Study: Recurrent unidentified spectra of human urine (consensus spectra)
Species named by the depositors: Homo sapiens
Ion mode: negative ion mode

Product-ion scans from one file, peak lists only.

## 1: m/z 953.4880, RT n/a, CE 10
465.1368:4 465.2483:4 487.2522:2 953.4868:100

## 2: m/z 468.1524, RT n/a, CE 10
468.0908:2 468.1519:100 468.1856:5

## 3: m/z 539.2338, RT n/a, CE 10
471.2449:16 539.2324:100

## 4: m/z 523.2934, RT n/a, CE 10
386.8611:1 523.2917:100

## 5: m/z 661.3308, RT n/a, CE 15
319.0825:1 661.3291:100

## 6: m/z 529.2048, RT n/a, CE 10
529.2036:100

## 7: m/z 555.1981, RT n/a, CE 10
471.2451:6 555.1972:100

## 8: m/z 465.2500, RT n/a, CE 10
465.2493:100

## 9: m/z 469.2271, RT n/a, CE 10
469.2264:100

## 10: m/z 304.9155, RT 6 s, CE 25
102.9567:1 146.9611:35 174.9560:100 248.9243:2

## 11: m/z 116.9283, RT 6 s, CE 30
99.9254:77 100.9257:2 106.9433:1 116.9282:100

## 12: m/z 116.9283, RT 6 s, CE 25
99.9255:30 100.9257:1 106.9433:1 116.9282:100

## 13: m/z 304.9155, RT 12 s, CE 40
118.9661:11 146.9611:100 174.9560:13 220.9294:1

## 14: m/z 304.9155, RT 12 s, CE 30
102.9567:2 118.9662:2 146.9611:100 174.9560:96 220.9294:1 248.9243:3

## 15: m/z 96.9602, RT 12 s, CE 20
78.9589:6 79.9573:2 96.9600:100

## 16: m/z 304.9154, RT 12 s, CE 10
174.9560:77 236.9167:1 276.9192:2 304.9143:100

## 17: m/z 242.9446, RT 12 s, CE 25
118.9662:2 146.9611:100 170.9218:1 174.9560:64 181.1598:1 225.1498:2

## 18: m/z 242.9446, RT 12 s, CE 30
118.9661:7 146.9611:100 174.9560:20 181.1598:1 225.1498:1

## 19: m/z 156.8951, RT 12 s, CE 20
89.0242:2 95.0499:1 113.0606:3 128.9004:4 156.8947:100

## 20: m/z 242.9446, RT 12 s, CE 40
116.9473:1 118.9662:49 146.9611:100 164.8954:2 174.9560:2

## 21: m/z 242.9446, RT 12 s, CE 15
146.9611:10 174.9561:100

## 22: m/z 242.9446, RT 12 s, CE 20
146.9611:44 170.9219:1 174.9560:100

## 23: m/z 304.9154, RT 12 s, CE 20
146.9611:9 174.9560:100 248.9244:1 276.9193:1 304.9139:2

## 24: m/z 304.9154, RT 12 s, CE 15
146.9611:2 174.9561:100 276.9194:2 304.9142:17

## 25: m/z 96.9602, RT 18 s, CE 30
78.9590:8 79.9573:23 96.9600:100

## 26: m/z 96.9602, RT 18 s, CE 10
78.9589:3 96.9600:100

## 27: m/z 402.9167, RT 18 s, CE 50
102.9878:11 114.9878:6 118.9654:4 128.9671:2 130.9827:100 131.9833:9 132.9834:9 133.9841:2 146.9603:97 156.9621:2 158.9777:35 159.9784:3 174.9553:54 186.9578:12 187.9587:3 204.9511:4 232.9461:4 240.9322:2

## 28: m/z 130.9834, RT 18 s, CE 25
58.9985:3 74.9934:58 75.9942:4 76.9910:2 86.9935:3 102.9884:100 103.9890:6

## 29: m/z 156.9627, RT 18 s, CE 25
58.9982:2 68.9828:62 69.9835:4 74.9933:21 75.9938:1 102.9883:74 103.9890:4 112.9725:2 113.0600:1 114.9882:3 127.9834:1 128.9676:100 129.0039:21 129.9681:6 130.0044:2 156.9625:13

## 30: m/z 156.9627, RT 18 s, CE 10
68.9829:2 74.9935:2 102.9884:26 103.9891:2 112.9728:1 128.9677:32 129.0041:2 129.9683:2 156.9627:100

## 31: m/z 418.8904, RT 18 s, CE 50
90.9702:8 144.9445:100 146.9600:6 148.9604:3 174.9547:2 176.9554:2 184.9366:4 202.9348:8 216.9294:2 238.9110:3

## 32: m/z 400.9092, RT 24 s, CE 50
102.9876:1 112.9846:100 113.9879:2

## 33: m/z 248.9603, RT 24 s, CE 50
74.9930:6 84.9900:54 104.9833:1 112.9849:100 113.9880:1 128.9672:6 146.0239:2

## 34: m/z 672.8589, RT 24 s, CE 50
112.9840:100 113.9874:2 180.9716:2

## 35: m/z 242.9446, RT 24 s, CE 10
146.9611:1 174.9560:100

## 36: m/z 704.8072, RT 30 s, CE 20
112.9840:40 180.9716:17 226.9647:3 227.9659:2 228.9616:2 248.9593:100 249.9627:3 264.9332:9 294.9524:2 295.9538:2 296.9495:2 314.9314:3 316.9468:65 317.9503:3 332.9208:15 364.9381:2 384.9343:12 400.9085:6

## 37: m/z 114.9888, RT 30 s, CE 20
58.9988:2 70.9988:4 74.9937:2 86.9937:9 102.9886:100

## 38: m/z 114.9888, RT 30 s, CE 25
58.9987:2 70.9988:4 74.9937:3 86.9937:9 102.9886:100

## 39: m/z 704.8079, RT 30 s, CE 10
112.9846:14 180.9721:5 248.9598:44 264.9338:7 316.9473:60 332.9213:24 384.9348:52 400.9088:83 416.8828:20 431.9295:5 432.9266:6 452.9224:23 468.8963:100 469.8998:6 484.8703:32 536.8839:31 552.8579:27 620.8453:9

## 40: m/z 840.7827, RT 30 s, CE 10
112.9844:57 180.9719:14 248.9596:60 316.9471:49 332.9211:14 384.9346:52 400.9085:34 452.9221:56 468.8960:58 484.8699:11 520.9096:37 536.8836:100 552.8575:43 588.8972:10 604.8711:66 620.8450:34 672.8585:14 688.8325:22

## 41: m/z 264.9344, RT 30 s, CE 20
112.9849:100 113.9883:2 128.9589:1

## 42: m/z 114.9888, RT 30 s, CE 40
58.9987:3 70.9987:4 72.9929:3 74.9936:9 86.9937:9 96.9598:2 102.9886:100

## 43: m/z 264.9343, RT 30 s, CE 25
112.9849:100 113.9883:2

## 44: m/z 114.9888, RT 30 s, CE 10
58.9988:2 70.9988:4 74.9937:1 86.9937:9 102.9886:100 114.9887:4

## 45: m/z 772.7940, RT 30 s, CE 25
112.9839:61 158.9769:1 180.9714:23 226.9645:2 227.9658:1 228.9615:1 248.9591:100 249.9626:3 264.9330:5 294.9522:1 314.9312:3 316.9467:45 317.9501:2 332.9207:5 384.9343:7 400.9086:2 452.9220:1

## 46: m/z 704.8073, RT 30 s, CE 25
112.9840:86 113.9874:1 158.9770:2 180.9716:30 226.9647:4 227.9660:3 228.9616:4 248.9593:100 249.9628:3 264.9331:6 294.9523:1 295.9538:2 296.9496:2 314.9313:3 316.9469:29 317.9502:1 332.9208:4 384.9344:2

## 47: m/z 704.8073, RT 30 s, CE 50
112.9839:100 113.9873:2 130.9820:1 158.9769:3 159.9777:2 160.9745:3 180.9715:2

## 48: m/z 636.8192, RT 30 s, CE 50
112.9841:100 113.9874:2 130.9821:1 132.9797:1 158.9771:4 159.9779:3 160.9747:6 180.9716:1

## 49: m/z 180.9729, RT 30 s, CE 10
112.9853:100 113.9887:1

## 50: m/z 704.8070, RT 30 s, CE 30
112.9840:100 113.9874:2 158.9770:2 160.9746:1 180.9716:24 226.9647:3 227.9660:2 228.9616:3 246.9438:1 248.9593:42 249.9627:1 264.9324:2 314.9313:2 316.9470:5

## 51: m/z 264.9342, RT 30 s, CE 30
112.9849:100 113.9883:2

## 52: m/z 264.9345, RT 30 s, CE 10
112.9851:100 113.9885:2 128.9591:2 180.9728:12

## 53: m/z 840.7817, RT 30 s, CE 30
112.9837:83 113.9871:1 158.9767:2 180.9713:27 226.9644:3 228.9613:1 248.9590:100 249.9625:3 264.9328:3 294.9520:1 314.9310:4 316.9466:43 317.9501:2 332.9204:3 384.9341:7 400.9085:1 452.9218:2

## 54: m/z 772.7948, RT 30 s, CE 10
112.9845:20 180.9720:6 248.9597:32 316.9472:52 332.9212:19 384.9347:44 400.9087:31 452.9223:47 468.8962:100 469.8998:5 484.8702:33 520.9097:14 536.8837:69 537.8873:4 552.8578:28 604.8713:17 620.8452:18 688.8329:5

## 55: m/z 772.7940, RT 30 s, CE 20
112.9839:34 158.9769:1 180.9714:15 226.9645:3 248.9591:100 249.9626:3 264.9331:6 294.9522:2 314.9312:3 316.9466:88 317.9501:3 332.9206:16 362.9399:1 364.9379:2 384.9341:27 400.9082:11 452.9218:6 468.8960:4

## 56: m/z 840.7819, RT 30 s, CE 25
112.9838:51 158.9767:2 180.9713:19 226.9644:3 248.9590:100 249.9625:3 264.9330:4 294.9522:1 314.9311:4 316.9466:70 317.9500:3 332.9205:7 384.9341:18 400.9083:4 452.9218:4 468.8962:2

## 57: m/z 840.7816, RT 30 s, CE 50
112.9836:100 113.9869:2 158.9767:2 180.9712:7 246.9433:2 248.9590:4

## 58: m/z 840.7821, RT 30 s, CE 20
112.9837:32 180.9712:11 226.9643:3 248.9590:80 249.9624:2 264.9329:5 316.9465:100 317.9500:4 332.9205:15 384.9340:57 385.9374:3 400.9080:20 416.8821:2 452.9215:24 468.8956:15 484.8696:2 520.9089:5 536.8834:4

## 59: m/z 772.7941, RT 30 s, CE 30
112.9839:100 113.9872:1 158.9769:2 180.9715:28 226.9645:2 227.9658:1 228.9614:2 246.9439:1 248.9592:63 249.9626:2 264.9327:2 314.9312:2 316.9467:13 384.9343:1

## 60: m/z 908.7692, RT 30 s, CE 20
112.9836:47 180.9712:13 226.9643:7 248.9589:70 264.9328:4 316.9464:100 317.9498:4 332.9204:15 384.9339:85 385.9373:4 400.9079:26 452.9214:60 468.8954:32 484.8695:4 520.9089:20 536.8831:15 588.8966:4 604.8707:4

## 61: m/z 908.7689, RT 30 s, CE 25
112.9836:44 158.9766:2 180.9711:14 226.9643:3 248.9588:86 249.9623:3 264.9328:4 314.9309:2 316.9463:100 317.9498:4 332.9203:11 384.9339:52 385.9372:2 400.9079:12 452.9214:21 468.8956:7 520.9089:5 536.8832:2

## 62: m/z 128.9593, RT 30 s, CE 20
57.0340:3 58.0484:3 73.0289:3 74.9934:100 75.9940:3 85.0291:16 88.0397:3 101.0238:6 126.9881:4

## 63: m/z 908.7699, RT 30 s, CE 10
112.9843:99 180.9718:27 248.9595:100 264.9334:14 316.9469:71 332.9210:20 384.9345:32 400.9084:16 452.9220:39 468.8959:37 520.9094:25 536.8833:33 588.8970:17 604.8710:59 620.8448:34 672.8583:29 688.8324:21 756.8196:22

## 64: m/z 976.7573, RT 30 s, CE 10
112.9841:94 180.9717:27 226.9647:13 248.9593:100 264.9333:13 316.9468:69 332.9208:19 384.9343:28 400.9083:13 452.9219:16 468.8957:12 520.9093:14 536.8833:16 604.8709:14 672.8585:17 688.8323:13 740.8455:11 824.8071:14

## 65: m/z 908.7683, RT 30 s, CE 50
112.9835:100 113.9869:2 158.9766:3 180.9711:10 226.9642:1 246.9432:2 248.9589:8

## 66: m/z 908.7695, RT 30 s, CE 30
112.9836:72 113.9870:1 158.9766:3 180.9712:23 226.9643:3 248.9589:100 249.9623:3 264.9327:3 294.9519:1 314.9309:4 316.9464:56 317.9498:2 332.9203:4 362.9395:1 384.9339:14 400.9082:2 452.9216:4 520.9088:1

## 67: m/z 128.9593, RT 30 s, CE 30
57.0340:4 58.0483:11 59.0133:1 73.0289:2 74.9934:100 75.9940:2 82.0291:2 85.0288:17 87.0081:5 101.0239:2 126.9880:4

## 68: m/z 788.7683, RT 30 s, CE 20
112.9837:39 180.9713:16 226.9643:4 248.9589:100 249.9624:3 264.9329:15 294.9520:3 314.9311:3 316.9465:74 317.9500:3 332.9205:30 348.8944:4 362.9399:3 384.9340:18 400.9080:16 416.8821:4 452.9216:3 468.8958:5

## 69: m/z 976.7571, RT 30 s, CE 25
112.9836:56 158.9765:3 180.9711:14 226.9642:4 248.9588:80 249.9623:2 264.9328:3 316.9463:100 317.9499:4 332.9203:10 384.9338:65 385.9372:3 400.9078:13 452.9214:36 468.8954:11 520.9088:10 536.8831:4 588.8962:2

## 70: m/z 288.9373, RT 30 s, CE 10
158.9785:24 174.9561:90 244.9470:2 260.9420:4 288.9369:100

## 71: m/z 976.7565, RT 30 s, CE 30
112.9835:62 158.9764:4 180.9710:18 226.9641:4 248.9587:100 249.9622:3 264.9327:3 294.9518:2 314.9308:4 316.9462:85 317.9497:3 332.9203:6 384.9337:31 385.9373:2 400.9079:5 452.9213:12 468.8955:3 520.9089:4

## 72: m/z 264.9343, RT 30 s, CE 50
74.9930:25 75.9936:6 76.9904:7 81.0448:5 84.9900:40 102.9877:10 112.9849:100 128.9671:11 130.9646:3 144.9445:3 176.0433:1

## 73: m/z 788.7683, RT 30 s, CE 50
112.9835:100 113.9869:1 158.9766:3 160.9741:1 178.9555:1 180.9711:3 246.9432:1

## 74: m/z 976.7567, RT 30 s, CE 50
112.9834:100 113.9868:2 158.9764:3 180.9710:11 226.9641:1 246.9431:2 248.9587:11 314.9307:1 316.9465:2
